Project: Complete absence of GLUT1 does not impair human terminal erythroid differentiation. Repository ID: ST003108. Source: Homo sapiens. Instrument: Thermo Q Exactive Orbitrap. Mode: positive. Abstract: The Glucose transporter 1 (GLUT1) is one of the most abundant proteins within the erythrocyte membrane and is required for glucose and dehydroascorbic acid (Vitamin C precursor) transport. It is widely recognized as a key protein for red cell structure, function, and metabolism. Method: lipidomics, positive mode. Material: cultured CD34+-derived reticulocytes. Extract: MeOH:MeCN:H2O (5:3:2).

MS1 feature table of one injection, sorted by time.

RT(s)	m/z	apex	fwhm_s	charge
147	237.221	2.8e4	13	-
147	1117.242	2.7e4	9	-
147	253.216	2.7e4	37	-
148	409.271	1.4e5	5	-
148	783.572	1.2e5	4	-
148	886.615	9.8e4	13	1
148	782.531	7.9e4	13	-
148	830.592	7.4e4	10	1
148	844.533	6.0e4	6	-
148	989.644	5.2e4	8	-
148	800.542	4.3e4	39	-
148	780.517	3.5e4	16	-
148	1118.242	3.4e4	121	-
148	420.246	3.3e4	19	-
148	360.208	3.2e4	40	-
148	267.159	2.9e4	51	-
149	885.547	4.4e4	6	-
149	171.102	4.2e4	63	-
149	372.101	3.0e4	10	-
149	373.233	2.9e4	70	-
149	985.234	2.5e4	17	-
149	225.148	2.2e4	23	-
150	717.553	1.1e5	8	-
150	784.547	7.4e4	17	1
150	870.619	2.7e4	5	-
150	239.128	2.4e4	43	-
152	934.673	1.4e5	5	1
152	860.543	1.1e5	4	-
152	832.611	9.2e4	8	1
152	405.300	8.5e4	7	-
152	385.274	7.7e4	10	-
152	822.563	7.0e4	19	-
152	756.517	6.6e4	19	1
152	437.435	6.3e4	5	-
152	495.488	4.1e4	5	-
153	794.530	1.3e5	6	-
153	948.618	5.8e4	9	-
153	413.362	4.9e4	5	-
154	590.477	8.1e4	9	-
154	770.568	7.0e4	10	1
154	810.562	3.0e4	7	-
154	489.317	2.8e4	20	-
154	490.316	2.8e4	12	-
154	246.137	2.6e4	12	-
154	253.180	2.4e4	12	-
154	176.983	2.3e4	17	-
156	760.583	1.1e5	10	1
156	886.558	9.6e4	9	-
156	782.568	7.4e4	16	-
156	780.551	4.9e4	9	-
156	649.523	3.8e4	12	-
156	283.175	2.8e4	44	-
156	341.174	2.2e4	21	-
157	363.289	1.2e5	9	-
157	863.562	1.2e5	5	-
157	259.169	9.2e4	10	-
157	762.598	4.7e4	5	-
157	845.531	4.3e4	8	-
158	719.569	1.2e5	4	-
158	858.527	1.2e5	8	1
158	463.378	7.3e4	12	-
158	788.542	5.1e4	8	-
158	623.572	5.0e4	7	-
158	722.510	4.8e4	8	-
158	808.583	4.1e4	13	-
158	772.583	3.9e4	5	-
158	501.317	1.9e4	14	-
160	339.289	1.3e5	11	-
160	687.543	1.3e5	5	-
160	389.305	1.2e5	10	-
160	888.573	1.1e5	9	1
160	445.367	1.0e5	7	-
160	699.543	8.3e4	8	-
160	599.503	7.5e4	5	-
160	764.520	5.4e4	12	-
160	748.524	4.5e4	7	-
160	869.528	3.7e4	8	-
160	431.275	3.5e4	24	-
160	167.107	3.1e4	138	-
160	181.170	2.9e4	48	-
160	435.270	2.9e4	22	-
160	356.363	2.8e4	17	-
160	255.195	2.6e4	12	-
160	173.096	2.5e4	7	-
160	132.143	2.3e4	13	-
160	216.028	2.3e4	20	-
160	221.117	2.2e4	14	-
161	491.384	1.4e5	7	-
161	826.594	1.3e5	12	1
161	424.426	1.1e5	4	-
161	427.378	8.5e4	7	-
161	829.538	3.9e4	5	-
161	419.352	3.7e4	10	-
161	227.164	2.1e4	10	-
162	625.519	9.7e4	5	-
162	828.610	7.6e4	10	1
162	534.452	5.8e4	9	-
162	505.312	2.4e4	16	-
164	537.536	8.0e4	5	-
164	866.587	6.2e4	12	1
164	261.180	4.4e4	91	-
164	517.312	2.7e4	22	-
164	445.255	2.6e4	10	-
164	457.290	2.4e4	10	-
165	728.521	1.3e5	10	-
165	1169.760	8.7e4	7	-
165	806.557	6.4e4	5	-
165	399.227	3.3e4	22	-
165	611.583	2.6e4	16	-
166	892.602	4.4e4	10	-
166	473.288	3.7e4	177	-
166	150.128	3.2e4	137	-
166	443.275	2.5e4	18	-
166	391.319	2.5e4	5	-
167	887.561	9.8e4	9	-
167	469.329	5.8e4	5	-
167	225.160	3.2e4	104	-
167	493.312	3.0e4	13	-
167	199.169	2.6e4	20	-
167	388.254	2.5e4	8	-
169	425.362	1.4e5	7	-
169	888.572	1.3e5	5	-
169	483.416	1.3e5	5	-
169	665.619	5.8e4	6	-
169	405.260	3.4e4	50	-
169	147.157	3.0e4	47	-
169	132.143	2.5e4	8	-
169	391.244	2.1e4	13	-
170	865.576	1.2e5	5	-
170	461.362	6.4e4	5	-
170	487.301	2.7e4	20	-
170	496.421	2.3e4	10	-
171	629.547	4.9e4	5	-
171	401.264	3.5e4	21	-
171	218.107	3.4e4	107	-
171	184.181	3.1e4	20	-
173	786.505	1.4e5	10	-
173	890.588	1.4e5	6	-
173	760.488	1.1e5	8	-
173	688.491	7.5e4	6	-
174	579.582	6.4e4	6	-
174	770.510	6.0e4	6	-
174	1265.816	5.5e4	9	1
174	417.259	5.0e4	64	-
174	295.227	3.2e4	17	-
175	811.529	1.2e5	4	-
175	512.415	3.5e4	30	-
176	429.371	1.4e5	5	-
176	827.661	1.3e5	6	-
176	1255.831	1.1e5	9	-
176	157.975	5.2e4	48	-
176	883.511	4.9e4	8	-
176	179.107	3.4e4	27	-
176	984.233	3.4e4	38	-
178	1118.241	4.4e4	21	-
179	824.625	1.4e5	8	-
179	395.410	4.6e4	30	-
180	918.664	1.1e5	6	-
180	158.972	9.9e4	47	-
180	159.033	9.1e4	36	-
180	985.235	5.6e4	10	-
180	260.056	4.0e4	30	-
180	981.278	3.7e4	31	-
180	140.996	3.0e4	46	-
182	756.586	7.9e4	14	-
182	205.110	6.3e4	40	-
182	617.180	4.8e4	42	-
182	184.181	4.4e4	30	-
182	420.332	4.1e4	48	-
182	143.055	3.5e4	27	-
183	221.123	5.4e4	22	-
183	403.243	3.6e4	10	-
183	263.134	3.1e4	25	-
184	831.635	1.3e5	8	-
184	146.165	3.6e4	30	-
185	714.586	6.4e4	5	-
185	844.618	5.8e4	8	-
187	279.148	7.6e4	49	-
187	177.043	5.1e4	30	-
187	247.114	4.5e4	25	-
187	197.022	4.0e4	47	-
187	246.137	3.6e4	21	-
187	158.049	2.6e4	24	-
188	800.555	8.8e4	5	-
188	260.154	5.7e4	39	-
188	175.985	2.7e4	37	-
189	203.034	5.1e4	37	-
189	218.106	4.8e4	33	-
189	218.070	4.3e4	48	-
189	201.002	3.6e4	30	-
189	161.066	3.5e4	35	-
189	241.026	3.1e4	16	-
189	128.107	2.1e4	22	-
191	685.206	9.1e4	5	-
191	200.096	5.0e4	41	-
191	176.983	4.0e4	52	-
191	177.080	3.0e4	25	-
191	172.976	2.9e4	30	-
192	802.570	6.8e4	7	-
192	260.081	2.3e4	14	-
